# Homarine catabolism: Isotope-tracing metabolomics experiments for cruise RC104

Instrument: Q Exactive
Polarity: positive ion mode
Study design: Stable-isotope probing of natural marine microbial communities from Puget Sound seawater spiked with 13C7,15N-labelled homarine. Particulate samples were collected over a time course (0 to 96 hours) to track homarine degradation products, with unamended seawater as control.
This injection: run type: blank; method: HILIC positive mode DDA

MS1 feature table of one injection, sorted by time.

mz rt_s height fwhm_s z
227.018 709 3.7e4 190 -
141.000 713 7.5e4 72 -
95.049 713 3.6e4 20 -
198.010 713 3.4e4 6 -
318.112 715 8.3e4 196 -
145.133 716 7.4e4 72 -
360.150 718 3.5e4 20 -
223.986 722 2.8e4 189 -
100.025 725 1.8e5 69 -
140.004 725 4.4e4 192 -
127.073 726 3.3e4 187 -
106.050 728 8.8e4 20 -
221.023 728 4.7e4 189 -
148.060 730 5.3e4 20 -
181.048 732 2.9e4 113 -
163.033 733 4.8e4 189 -
84.012 744 4.9e4 129 -
159.076 746 3.0e4 16 -
195.974 747 5.0e4 49 -
176.103 747 4.3e4 19 -
198.009 749 4.9e4 53 1
62.061 752 2.1e5 203 -
157.979 752 2.7e4 175 -
95.049 755 3.1e4 13 -
165.064 758 7.0e4 158 -
180.044 759 4.3e5 201 -
104.107 759 8.1e4 78 -
73.532 762 4.8e4 60 -
284.988 762 4.5e4 191 -
95.050 763 3.2e4 11 -
328.977 766 4.6e4 190 -
199.006 774 5.9e4 190 -
73.532 777 5.1e4 51 -
139.018 784 2.8e6 201 1
94.547 784 1.8e5 210 -
237.987 787 6.7e4 190 -
95.050 789 3.8e4 19 -
239.985 792 3.2e4 187 -
198.009 793 5.0e4 26 -
238.988 799 2.8e4 187 -
173.992 800 2.7e4 142 -
240.998 807 4.9e4 190 -
120.972 809 3.0e4 189 -
95.050 812 4.3e4 33 -
198.009 817 4.3e4 10 -
98.995 822 2.9e4 170 -
212.986 825 3.5e4 169 -
197.008 826 4.1e5 190 -
182.031 826 1.3e5 49 -
195.974 827 5.5e4 110 -
95.050 827 4.0e4 6 -
158.015 830 3.3e4 189 -
95.050 833 3.6e4 6 -
166.046 836 7.4e5 159 -
231.983 836 1.0e5 189 -
233.980 836 3.2e4 189 -
156.982 838 2.7e4 55 -
95.049 841 4.1e4 7 -
253.964 841 3.3e4 160 -
155.982 843 1.7e5 190 -
101.025 843 3.8e4 99 -
247.960 844 2.9e4 134 -
171.959 854 4.7e4 132 -
259.147 858 1.3e5 198 -
116.002 858 9.8e4 185 -
95.049 858 4.4e4 20 -
224.979 860 7.0e4 11 1
348.967 861 5.2e4 14 1
284.003 861 5.0e4 67 1
299.981 861 4.3e4 14 -
204.995 863 1.0e5 6 -
264.013 868 4.6e4 26 -
220.023 868 2.8e4 23 -
204.995 870 1.6e5 7 -
236.985 870 1.1e5 29 -
95.049 870 5.2e4 12 -
470.881 870 3.4e4 37 -
220.970 870 2.7e4 30 -
102.034 871 1.8e5 254 -
460.982 871 4.1e4 15 -
60.058 871 4.0e4 57 -
252.964 871 2.8e4 22 -
365.011 872 1.6e5 12 -
161.970 872 4.4e4 30 -
597.958 872 3.7e4 13 -
161.059 872 3.7e4 15 -
469.918 872 3.3e4 18 -
177.948 872 3.0e4 30 -
448.899 872 2.7e4 15 -
133.028 874 8.1e6 16 1
248.021 874 4.7e6 15 -
202.997 874 1.5e6 32 1
363.015 874 1.2e6 13 -
465.925 874 1.1e6 18 1
230.995 874 9.5e5 15 -
593.003 874 8.5e5 13 1
478.009 874 7.3e5 12 1
707.996 874 5.3e5 12 1
221.007 874 5.0e5 30 1
580.919 874 4.5e5 15 1
